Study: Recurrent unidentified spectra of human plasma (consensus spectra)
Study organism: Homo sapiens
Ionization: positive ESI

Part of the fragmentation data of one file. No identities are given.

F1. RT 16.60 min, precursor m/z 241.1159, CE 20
very strong at m/z 241.116.
weak at m/z 85.029, 89.060, 90.063, 177.980, 180.100.

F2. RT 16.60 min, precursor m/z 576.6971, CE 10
very strong at m/z 576.697.
medium at m/z 166.053, 573.095, 573.295, 573.496, 573.696.
weak at m/z 201.087, 277.085, 295.096, 563.897, 564.098, 564.299, 564.498, 569.493, 569.693, 569.893, 573.897, 574.096.

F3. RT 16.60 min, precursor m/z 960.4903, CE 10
very strong at m/z 960.490, 960.824.

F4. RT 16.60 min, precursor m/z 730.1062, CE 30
very strong at m/z 173.092, 201.087.
strong at m/z 86.097.
medium at m/z 84.045, 101.071, 102.055, 131.118, 155.082, 174.096, 202.091, 242.150, 314.171.
weak at m/z 87.100, 166.054, 215.139, 225.124, 529.231, 680.337.

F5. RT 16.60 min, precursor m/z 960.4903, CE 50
very strong at m/z 70.066, 84.045, 86.097, 110.072.
strong at m/z 84.081, 101.071, 102.055, 129.103, 166.054, 173.092, 183.150, 201.087, 213.087.
medium at m/z 56.050, 74.024, 131.118, 195.077, 242.150.

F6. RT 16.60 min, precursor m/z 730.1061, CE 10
very strong at m/z 730.106.
weak at m/z 726.850.

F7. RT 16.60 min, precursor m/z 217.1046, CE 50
very strong at m/z 55.935.
strong at m/z 90.948, 114.971, 165.995.
medium at m/z 56.965, 72.937, 84.960, 91.054, 93.057, 104.987, 108.958, 113.964, 132.982, 135.945, 138.984, 190.065, 193.990, 194.943.

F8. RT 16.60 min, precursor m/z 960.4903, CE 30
very strong at m/z 166.054, 277.086.
strong at m/z 70.066, 86.097, 201.087, 213.087, 295.096.
medium at m/z 74.024, 84.081, 102.055, 110.072, 173.092, 183.150, 187.072, 211.145, 242.150, 259.075, 691.297.

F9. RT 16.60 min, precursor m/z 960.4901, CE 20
very strong at m/z 960.490.
strong at m/z 166.054.
medium at m/z 277.086, 295.096, 481.160, 681.367, 691.297, 905.475, 905.809, 906.143, 939.157, 939.492, 939.826, 954.820, 955.154.
weak at m/z 201.087, 681.869, 745.888.

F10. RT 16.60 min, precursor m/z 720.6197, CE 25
very strong at m/z 166.054.
strong at m/z 277.086.
medium at m/z 56.050, 70.066, 74.024, 75.027, 86.097, 102.055, 173.092, 201.087, 213.087, 259.075, 295.096.
weak at m/z 149.027, 167.057, 183.150, 445.139, 704.871.

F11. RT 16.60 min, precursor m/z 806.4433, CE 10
very strong at m/z 806.443, 806.777.

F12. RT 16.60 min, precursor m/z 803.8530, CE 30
very strong at m/z 185.092, 213.087, 445.252.
strong at m/z 70.066, 110.072, 175.119, 300.119, 339.130, 645.332.
medium at m/z 120.081, 187.072, 229.082, 274.104, 282.109, 311.135, 357.141, 383.120, 574.295.

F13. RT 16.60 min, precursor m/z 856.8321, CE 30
very strong at m/z 70.065, 110.071, 263.138.
strong at m/z 186.123.
medium at m/z 72.080, 264.142, 333.167, 351.177, 421.700.
weak at m/z 111.074, 213.086, 225.098, 235.118, 310.139, 350.146, 382.187, 400.198, 527.740.

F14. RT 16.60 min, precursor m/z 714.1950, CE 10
very strong at m/z 714.362, 714.529.
strong at m/z 714.196.

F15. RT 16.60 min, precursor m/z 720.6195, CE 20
very strong at m/z 166.053.
strong at m/z 277.086.
medium at m/z 102.055, 173.092, 201.087, 295.096, 481.160, 704.871, 716.117, 716.368, 716.618, 716.868, 720.620.
weak at m/z 74.024, 75.027, 167.057, 259.075, 705.121.

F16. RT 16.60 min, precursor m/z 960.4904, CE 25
very strong at m/z 166.054, 277.086.
strong at m/z 201.087, 295.096, 960.490.
medium at m/z 70.066, 86.097, 173.092, 213.087, 259.075, 406.128, 481.160, 681.368, 681.869, 691.297, 745.889, 905.809, 939.492.

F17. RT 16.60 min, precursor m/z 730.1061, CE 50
very strong at m/z 86.097, 102.055.
strong at m/z 84.045, 110.072, 173.092.
medium at m/z 56.050, 70.065, 84.081, 101.071, 115.087, 129.066, 129.102, 131.118, 155.082, 197.129, 201.087, 213.087, 215.139.

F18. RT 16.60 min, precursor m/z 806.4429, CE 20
very strong at m/z 806.443.
strong at m/z 229.154.
medium at m/z 316.186.
weak at m/z 70.064, 80.947, 86.097, 184.072, 201.087, 230.158, 597.330, 612.838, 613.340, 681.368, 681.866, 730.393, 730.730, 745.886, 801.438.

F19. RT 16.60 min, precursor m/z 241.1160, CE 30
very strong at m/z 85.029, 241.116.
medium at m/z 56.965, 69.070, 84.960, 89.060, 90.063, 131.974, 133.990, 149.985, 176.938, 177.007, 177.980, 180.100, 194.949, 199.997.
weak at m/z 55.054, 115.979.

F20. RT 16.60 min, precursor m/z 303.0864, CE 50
very strong at m/z 56.965, 84.960, 117.981, 135.992.
strong at m/z 99.971.
medium at m/z 55.054, 69.070, 85.028, 86.032, 93.057, 102.970, 106.065, 120.981, 147.033, 154.002, 175.064, 189.080, 207.090.

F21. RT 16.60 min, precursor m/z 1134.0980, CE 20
very strong at m/z 1134.097.
weak at m/z 80.942, 288.199.

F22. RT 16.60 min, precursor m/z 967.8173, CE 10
very strong at m/z 967.817.
weak at m/z 148.364, 148.386.

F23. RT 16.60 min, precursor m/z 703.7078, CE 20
very strong at m/z 501.237, 703.707.
strong at m/z 501.738, 554.826.
medium at m/z 184.071, 424.199, 424.700, 498.284, 502.240, 540.829, 555.327, 631.864.
weak at m/z 70.062, 254.148, 439.192, 498.786, 555.829, 632.365.

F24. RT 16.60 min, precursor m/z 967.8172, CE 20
very strong at m/z 967.817.
weak at m/z 201.087, 277.086, 295.096, 317.078, 681.367, 691.297, 713.278, 745.889, 746.391, 802.431, 802.933, 866.460, 946.484, 946.816, 947.155, 962.477, 962.809.

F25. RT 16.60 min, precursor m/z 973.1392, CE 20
very strong at m/z 973.139.
medium at m/z 951.807, 952.140, 952.475, 967.469.
weak at m/z 178.229, 907.117, 918.459, 952.808, 967.133, 967.802, 968.135.

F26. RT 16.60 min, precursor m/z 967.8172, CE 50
very strong at m/z 86.097, 110.072.
strong at m/z 70.065, 84.045, 84.081, 101.071, 102.055, 173.092, 201.087.
medium at m/z 83.061, 115.087, 129.066, 129.102, 131.118, 155.082, 213.087, 242.150, 268.141.

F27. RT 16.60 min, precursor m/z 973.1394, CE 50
very strong at m/z 86.097.
strong at m/z 70.065, 84.045, 101.071, 102.055, 110.072, 173.092, 201.087.
medium at m/z 84.081, 112.087, 115.087, 129.066, 129.103, 131.118, 155.082, 213.087, 215.139, 242.150.

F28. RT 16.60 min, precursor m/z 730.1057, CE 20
very strong at m/z 730.106.
medium at m/z 173.092, 201.087.
weak at m/z 86.097, 102.055, 155.082, 202.091, 314.171, 680.085, 680.337, 680.587, 680.837, 714.358, 714.609, 725.603, 725.851, 726.103, 726.351.

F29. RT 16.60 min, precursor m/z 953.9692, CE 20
very strong at m/z 881.445, 881.695, 881.946.
strong at m/z 274.089, 840.932, 841.182, 881.194, 882.197.
medium at m/z 186.073, 204.083, 292.100, 366.137, 840.681, 841.433, 841.684, 882.447, 953.969.
weak at m/z 275.093.

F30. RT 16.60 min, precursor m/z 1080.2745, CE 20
very strong at m/z 1080.275.
medium at m/z 80.943, 1076.522.
weak at m/z 134.999, 263.136, 1069.767, 1076.024, 1076.269, 1076.274, 1076.533, 1076.773, 1076.778, 1077.017, 1077.028, 1077.263.

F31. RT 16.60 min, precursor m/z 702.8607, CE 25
very strong at m/z 166.053.
strong at m/z 277.085.
medium at m/z 56.049, 70.065, 74.024, 75.026, 86.096, 102.055, 149.027, 183.149, 213.087, 215.139, 243.134, 259.075, 259.092, 295.096.
weak at m/z 184.073, 445.138.

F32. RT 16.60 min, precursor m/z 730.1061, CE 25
very strong at m/z 173.092, 201.087, 730.106.
medium at m/z 86.097, 102.055, 155.082, 202.091, 242.150, 314.171, 680.086, 680.337, 680.587, 680.838, 725.852, 726.103, 726.351.
weak at m/z 174.096, 612.838.

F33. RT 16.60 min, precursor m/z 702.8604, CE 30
very strong at m/z 166.053.
strong at m/z 70.065, 102.055, 213.087, 277.085.
medium at m/z 56.049, 74.024, 75.026, 84.045, 86.096, 149.027, 183.149, 211.144, 215.139, 243.134, 259.075, 259.093, 295.096.

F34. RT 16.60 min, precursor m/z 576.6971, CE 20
very strong at m/z 166.053.
strong at m/z 102.055, 173.092, 201.087, 277.085.
medium at m/z 56.050, 74.024, 75.027, 84.045, 86.097, 155.082, 167.057, 187.071, 213.087, 259.075, 295.096, 445.139.
weak at m/z 202.091.

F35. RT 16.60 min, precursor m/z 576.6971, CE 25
very strong at m/z 102.055, 166.053, 173.092, 201.087.
strong at m/z 84.045, 86.097, 277.086.
medium at m/z 56.050, 70.065, 74.024, 75.027, 149.027, 155.082, 187.072, 213.087, 259.075, 295.096, 445.139.

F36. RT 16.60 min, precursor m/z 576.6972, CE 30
very strong at m/z 102.055, 166.053, 173.092.
strong at m/z 70.065, 84.045, 86.097, 201.087, 213.087, 277.086.
medium at m/z 56.050, 74.024, 75.027, 129.102, 149.027, 155.082, 183.149, 211.144, 259.075.

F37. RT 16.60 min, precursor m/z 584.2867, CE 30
very strong at m/z 86.097, 173.092.
strong at m/z 102.055, 155.082, 201.087.
medium at m/z 84.045, 87.100, 101.071, 131.118, 174.096, 197.129, 215.139, 225.124, 242.150.
weak at m/z 128.071, 129.102, 166.053, 202.090.

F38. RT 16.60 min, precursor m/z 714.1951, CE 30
very strong at m/z 70.065, 110.071, 263.139.
strong at m/z 72.080, 186.123.
medium at m/z 213.087, 225.098, 264.142, 310.139, 333.167, 351.177, 421.700.
weak at m/z 86.096, 111.074, 141.102, 169.097, 214.118, 527.741.

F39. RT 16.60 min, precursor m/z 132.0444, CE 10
very strong at m/z 132.044.
weak at m/z 86.097, 88.023, 97.029, 100.029, 107.951, 111.020, 111.039, 112.018, 113.964, 125.961.

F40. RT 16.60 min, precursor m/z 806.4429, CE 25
very strong at m/z 229.155.
medium at m/z 70.065, 86.097, 201.087, 230.158, 316.187, 806.443.
weak at m/z 173.092, 185.092, 317.190, 597.331, 597.831, 612.838, 681.367, 681.870, 745.888, 802.430.

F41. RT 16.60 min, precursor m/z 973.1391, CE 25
very strong at m/z 973.139.
strong at m/z 952.141.
medium at m/z 201.087, 918.123, 918.460, 918.792, 951.806, 952.475, 952.807, 967.136, 967.469, 967.802, 968.137.
weak at m/z 86.097, 906.780, 963.471, 963.804, 968.468.

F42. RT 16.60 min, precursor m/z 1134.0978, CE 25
very strong at m/z 1134.097.
medium at m/z 288.199.
weak at m/z 80.942, 82.939, 173.124, 201.118, 271.172, 289.201, 345.173, 440.247, 457.237, 474.265, 511.284, 714.372, 731.382, 777.409, 1077.558, 1126.591.

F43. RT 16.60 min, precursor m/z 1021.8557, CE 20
very strong at m/z 1021.855.
medium at m/z 421.187.
weak at m/z 80.948, 135.003, 422.190, 550.230, 710.371, 710.872, 766.913, 767.415, 830.942, 831.444, 895.963, 1016.180, 1016.191, 1016.516, 1016.526, 1016.853.

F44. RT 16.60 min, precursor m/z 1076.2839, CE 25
very strong at m/z 1076.284.
medium at m/z 70.061, 80.944, 82.941, 110.067, 134.999, 263.135, 351.175, 400.195, 778.879, 864.375, 1043.535, 1072.275, 1072.529, 1072.777.
weak at m/z 132.983, 779.379, 779.877.

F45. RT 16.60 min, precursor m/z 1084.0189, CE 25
very strong at m/z 100.087, 219.149, 948.212, 948.461, 977.973, 1012.238.
strong at m/z 87.079, 110.071, 258.124, 339.181, 340.189, 947.963, 948.714, 977.723, 1011.987, 1012.488, 1073.521, 1073.771.

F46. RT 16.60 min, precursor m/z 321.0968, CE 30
very strong at m/z 235.085.
strong at m/z 117.981, 135.992, 217.075, 260.081, 278.091.
medium at m/z 55.054, 56.965, 80.948, 84.960, 99.971, 142.122, 205.037, 207.053, 207.090, 232.085, 235.048, 252.873.

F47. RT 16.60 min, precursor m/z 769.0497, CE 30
very strong at m/z 599.308, 744.705, 754.374, 754.708, 759.380, 769.049.
strong at m/z 173.125, 508.743, 523.749, 599.810, 744.370, 745.039, 755.042, 759.046, 759.714.
medium at m/z 545.762, 731.354, 755.376.

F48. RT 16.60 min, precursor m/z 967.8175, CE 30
very strong at m/z 86.097, 201.087.
strong at m/z 110.072, 166.054, 173.092, 242.150, 277.086.
medium at m/z 101.071, 102.055, 213.087, 267.109, 314.171, 317.078, 503.143, 603.833, 667.370, 681.367, 681.869.

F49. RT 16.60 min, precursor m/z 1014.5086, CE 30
very strong at m/z 166.054, 277.086.
strong at m/z 70.066, 86.097, 183.150, 201.087, 213.087, 295.096.
medium at m/z 74.024, 102.055, 110.072, 173.093, 187.072, 211.145, 259.075, 397.208, 481.160, 691.296.

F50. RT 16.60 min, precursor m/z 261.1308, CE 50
very strong at m/z 55.935, 84.960, 129.902, 147.913, 165.923.
strong at m/z 56.965, 93.057, 102.970, 111.892, 164.987.
medium at m/z 106.065, 149.976, 172.943, 175.908, 179.903, 183.934, 206.060, 261.131.

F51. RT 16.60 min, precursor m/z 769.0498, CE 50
very strong at m/z 70.062, 72.077, 86.093, 129.099.
strong at m/z 84.041, 101.067, 112.084, 159.089, 173.126.
medium at m/z 80.944, 115.083, 130.062, 157.094, 175.116, 200.100, 271.174, 430.718, 494.746.

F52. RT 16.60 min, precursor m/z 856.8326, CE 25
very strong at m/z 263.139.
strong at m/z 70.065, 110.071.
medium at m/z 72.081, 186.124, 264.142, 351.177, 421.701, 527.741, 577.275.
weak at m/z 214.118, 333.167, 400.198, 422.202, 528.242, 577.777.

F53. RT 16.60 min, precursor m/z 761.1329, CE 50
very strong at m/z 70.065, 84.045, 86.097, 102.055, 213.087.
strong at m/z 56.050, 74.024, 84.081, 110.072, 166.053, 173.092, 183.149, 201.087.
medium at m/z 75.027, 101.071, 129.102, 149.027, 184.073.

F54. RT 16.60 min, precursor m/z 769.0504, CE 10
very strong at m/z 769.049, 769.383.
weak at m/z 768.382.

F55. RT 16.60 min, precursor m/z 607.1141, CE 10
very strong at m/z 607.314, 607.514.
strong at m/z 607.113.

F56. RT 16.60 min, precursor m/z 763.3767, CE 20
very strong at m/z 274.090, 672.947, 673.147, 705.358, 705.558, 705.758.
strong at m/z 672.746, 673.348, 673.549, 705.157, 705.959.
medium at m/z 186.074, 204.084, 292.101, 366.138, 632.331, 673.749, 706.159.

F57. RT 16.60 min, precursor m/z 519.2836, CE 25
very strong at m/z 120.081, 233.165.
strong at m/z 86.097, 261.160.
medium at m/z 121.084, 133.061, 159.077, 234.169, 246.145, 262.253, 272.160, 280.264, 500.482.
weak at m/z 129.102, 131.081, 243.134, 264.268, 401.202.

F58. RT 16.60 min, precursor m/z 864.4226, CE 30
very strong at m/z 70.062, 110.068, 186.121, 263.137, 440.673.
strong at m/z 72.078, 333.165, 351.175, 441.174, 546.713, 596.247, 822.200, 861.020, 861.219.
medium at m/z 547.214, 596.749, 861.419, 864.422.

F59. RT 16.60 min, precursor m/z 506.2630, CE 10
very strong at m/z 506.262.
weak at m/z 120.009, 131.878, 236.105, 243.773, 243.864, 330.083, 395.740, 496.422, 503.590.

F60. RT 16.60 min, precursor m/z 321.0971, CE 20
very strong at m/z 260.081, 278.091.
strong at m/z 235.048, 235.085, 303.086, 321.098.
medium at m/z 80.948, 191.909, 217.075, 234.050, 236.046, 237.043, 252.873, 253.058, 263.125, 275.044, 277.096, 293.900.

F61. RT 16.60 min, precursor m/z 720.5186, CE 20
very strong at m/z 720.520.
medium at m/z 186.121, 440.673, 685.001, 685.167, 685.334, 685.501, 685.668, 715.682, 715.851, 717.518, 717.686, 717.851, 718.017, 718.185, 718.352, 718.521, 718.686.

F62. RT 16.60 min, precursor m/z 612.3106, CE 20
very strong at m/z 70.063.
strong at m/z 88.037, 263.138, 488.229, 577.274, 577.776, 608.646, 612.312.
medium at m/z 87.053, 186.122, 488.564, 539.588, 539.922, 608.310, 608.481, 610.023, 610.164, 610.310.

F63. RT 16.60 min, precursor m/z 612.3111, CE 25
very strong at m/z 70.063, 263.138.
strong at m/z 88.037, 110.069, 577.274, 577.776.
medium at m/z 72.079, 86.094, 87.053, 186.122, 213.085, 264.141, 488.229, 488.563, 527.741, 528.242, 532.215, 578.275.

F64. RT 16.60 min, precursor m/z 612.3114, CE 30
very strong at m/z 70.063, 110.069, 263.138.
medium at m/z 72.079, 86.094, 87.053, 88.037, 186.122, 213.086, 264.141, 310.138, 421.701, 527.740, 528.241, 577.274, 577.776.
weak at m/z 317.123, 532.214.

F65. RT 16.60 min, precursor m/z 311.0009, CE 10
very strong at m/z 287.985, 311.001.
strong at m/z 269.974, 292.990.
medium at m/z 204.011, 206.012, 224.023, 229.028, 247.039, 248.000, 265.050, 269.069, 270.918, 271.016, 288.928, 289.027, 293.211, 305.995.

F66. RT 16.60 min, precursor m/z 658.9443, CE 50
very strong at m/z 70.065, 84.044, 84.080, 86.096, 110.071.
strong at m/z 101.071, 102.055, 129.102, 197.128, 215.139.
medium at m/z 115.086, 129.066, 157.097, 175.118, 183.149, 240.134, 246.156, 267.108.

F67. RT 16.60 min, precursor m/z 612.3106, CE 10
very strong at m/z 612.311.
medium at m/z 70.065.
weak at m/z 610.023, 610.453.

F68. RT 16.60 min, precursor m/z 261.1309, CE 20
very strong at m/z 261.131.
weak at m/z 237.908, 255.919.

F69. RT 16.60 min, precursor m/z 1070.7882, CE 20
very strong at m/z 1070.789.
strong at m/z 263.136, 400.196.
medium at m/z 1005.505, 1005.756, 1006.006.
weak at m/z 80.943, 110.069, 264.141, 382.185, 401.199, 563.260, 842.394, 1005.255, 1006.256.

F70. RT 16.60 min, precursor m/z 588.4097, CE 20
very strong at m/z 588.409.

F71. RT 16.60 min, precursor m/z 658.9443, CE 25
very strong at m/z 215.139, 655.542, 655.743.
strong at m/z 129.102, 324.665, 655.342, 655.943, 656.144, 658.944.
medium at m/z 84.044, 86.096, 101.070, 197.128, 225.123, 243.133, 353.182, 391.861, 587.288.

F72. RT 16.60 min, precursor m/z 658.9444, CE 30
very strong at m/z 215.139.
strong at m/z 84.045, 84.081, 86.097, 101.071, 129.102, 197.129, 324.666.
medium at m/z 70.065, 102.055, 110.072, 225.124, 240.134, 246.156, 353.182, 391.861, 587.288, 630.804.

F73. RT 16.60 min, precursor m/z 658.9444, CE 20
very strong at m/z 658.944.
strong at m/z 655.543, 655.743.
medium at m/z 215.138, 324.665, 655.342, 655.943, 656.143, 656.343.
weak at m/z 101.070, 129.101, 197.128, 225.122, 243.133, 325.167, 389.187, 391.861, 587.289.

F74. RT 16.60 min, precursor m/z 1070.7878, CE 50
very strong at m/z 110.068.
strong at m/z 70.061.
medium at m/z 70.066, 72.077, 83.058, 93.041, 110.072, 111.073, 127.085, 155.080, 186.121, 219.122, 225.096, 235.117, 263.137, 310.138, 333.165.
weak at m/z 364.175.
